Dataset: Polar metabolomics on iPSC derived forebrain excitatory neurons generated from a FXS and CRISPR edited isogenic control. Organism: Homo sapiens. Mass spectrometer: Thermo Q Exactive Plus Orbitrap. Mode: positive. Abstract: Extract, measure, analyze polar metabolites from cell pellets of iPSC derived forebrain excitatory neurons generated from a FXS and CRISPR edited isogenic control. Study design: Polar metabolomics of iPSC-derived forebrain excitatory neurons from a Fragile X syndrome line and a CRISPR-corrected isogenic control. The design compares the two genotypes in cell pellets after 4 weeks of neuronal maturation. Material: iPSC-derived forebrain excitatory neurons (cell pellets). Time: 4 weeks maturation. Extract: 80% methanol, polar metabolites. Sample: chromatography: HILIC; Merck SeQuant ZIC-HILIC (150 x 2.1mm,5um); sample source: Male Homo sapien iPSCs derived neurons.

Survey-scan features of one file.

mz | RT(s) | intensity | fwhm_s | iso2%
125.090 | 249 | 4.6e4 | 17 | -
173.128 | 249 | 4.1e4 | 12 | -
264.196 | 249 | 4.1e4 | 19 | -
162.091 | 249 | 3.8e4 | 13 | -
274.910 | 249 | 3.5e4 | 13 | -
124.112 | 249 | 3.4e4 | 14 | -
164.930 | 249 | 3.4e4 | 10 | -
197.092 | 249 | 3.3e4 | 16 | -
162.112 | 251 | 2.3e5 | 45 | -
150.103 | 251 | 1.3e5 | 134 | -
177.077 | 251 | 7.4e4 | 29 | -
208.170 | 251 | 4.2e4 | 26 | -
192.088 | 251 | 3.6e4 | 45 | -
164.093 | 252 | 1.2e5 | 107 | -
180.113 | 252 | 6.6e4 | 46 | -
193.095 | 252 | 5.0e4 | 6 | -
192.077 | 252 | 3.7e4 | 17 | -
139.075 | 252 | 3.5e4 | 20 | -
81.070 | 252 | 3.4e4 | 13 | -
225.123 | 252 | 3.4e4 | 16 | -
156.102 | 253 | 1.3e5 | 45 | -
110.097 | 253 | 6.1e4 | 51 | -
156.981 | 253 | 4.4e4 | 23 | -
262.143 | 253 | 3.1e4 | 12 | -
256.092 | 255 | 1.5e5 | 25 | -
85.029 | 255 | 1.4e5 | 9 | -
144.927 | 255 | 1.0e5 | 106 | -
245.113 | 255 | 1.0e5 | 22 | -
128.107 | 255 | 8.9e4 | 35 | -
203.121 | 255 | 8.4e4 | 103 | -
112.112 | 255 | 6.8e4 | 147 | -
158.986 | 255 | 4.6e4 | 46 | -
226.180 | 255 | 4.3e4 | 20 | -
71.061 | 255 | 4.2e4 | 22 | -
212.033 | 256 | 8.3e4 | 85 | -
140.107 | 256 | 5.8e4 | 40 | -
84.045 | 256 | 5.5e4 | 133 | -
129.074 | 256 | 5.0e4 | 10 | -
197.128 | 256 | 4.8e4 | 36 | -
246.134 | 256 | 4.4e4 | 19 | -
129.055 | 256 | 4.1e4 | 17 | -
208.097 | 258 | 4.7e4 | 58 | -
194.092 | 258 | 4.0e4 | 10 | -
257.149 | 259 | 1.4e5 | 22 | -
153.102 | 259 | 8.6e4 | 178 | -
195.113 | 259 | 4.9e4 | 87 | -
230.139 | 259 | 4.3e4 | 19 | -
128.071 | 261 | 4.7e5 | 23 | -
105.045 | 261 | 1.2e5 | 199 | -
155.093 | 261 | 7.1e4 | 97 | -
123.075 | 261 | 3.0e4 | 14 | -
260.072 | 262 | 4.1e4 | 16 | -
212.087 | 262 | 4.0e4 | 16 | -
115.076 | 262 | 3.0e4 | 17 | -
244.098 | 264 | 2.3e5 | 19 | -
179.093 | 264 | 1.5e5 | 113 | -
141.102 | 264 | 8.3e4 | 106 | -
115.050 | 264 | 8.3e4 | 156 | -
455.185 | 264 | 7.0e4 | 16 | -
191.048 | 264 | 6.0e4 | 25 | -
124.039 | 264 | 5.9e4 | 54 | -
267.173 | 264 | 5.5e4 | 20 | -
116.082 | 264 | 5.1e4 | 36 | -
193.122 | 264 | 5.0e4 | 52 | -
168.149 | 264 | 5.0e4 | 20 | -
269.211 | 264 | 4.7e4 | 36 | -
550.628 | 264 | 4.0e4 | 30 | -
95.086 | 264 | 3.9e4 | 58 | -
180.102 | 265 | 3.2e5 | 26 | -
85.077 | 265 | 2.3e5 | 142 | -
137.082 | 265 | 2.2e5 | 113 | -
236.128 | 265 | 6.1e4 | 29 | -
416.373 | 265 | 5.7e4 | 93 | -
191.085 | 265 | 4.2e4 | 7 | -
163.075 | 265 | 3.7e4 | 16 | -
136.087 | 266 | 3.7e5 | 185 | -
70.066 | 266 | 1.8e5 | 123 | -
104.111 | 266 | 9.4e4 | 12 | -
170.092 | 266 | 8.7e4 | 40 | -
428.275 | 266 | 8.5e4 | 139 | -
98.097 | 266 | 5.9e4 | 129 | -
137.107 | 266 | 5.6e4 | 56 | -
111.067 | 266 | 5.5e4 | 65 | -
171.076 | 266 | 5.1e4 | 7 | -
106.112 | 266 | 4.6e4 | 32 | -
129.139 | 266 | 4.1e4 | 22 | -
183.088 | 266 | 4.1e4 | 14 | -
264.196 | 266 | 3.6e4 | 12 | -
117.074 | 268 | 1.1e5 | 26 | -
89.071 | 268 | 7.9e4 | 106 | -
168.113 | 268 | 7.3e4 | 146 | -
224.112 | 268 | 5.4e4 | 13 | -
238.107 | 268 | 4.4e4 | 13 | -
254.139 | 268 | 3.7e4 | 23 | -
155.090 | 268 | 3.1e4 | 9 | -
134.027 | 269 | 2.9e5 | 14 | -
88.022 | 269 | 2.4e5 | 26 | -
200.082 | 269 | 1.1e5 | 13 | -
222.085 | 269 | 7.1e4 | 16 | -
200.100 | 269 | 6.4e4 | 13 | -
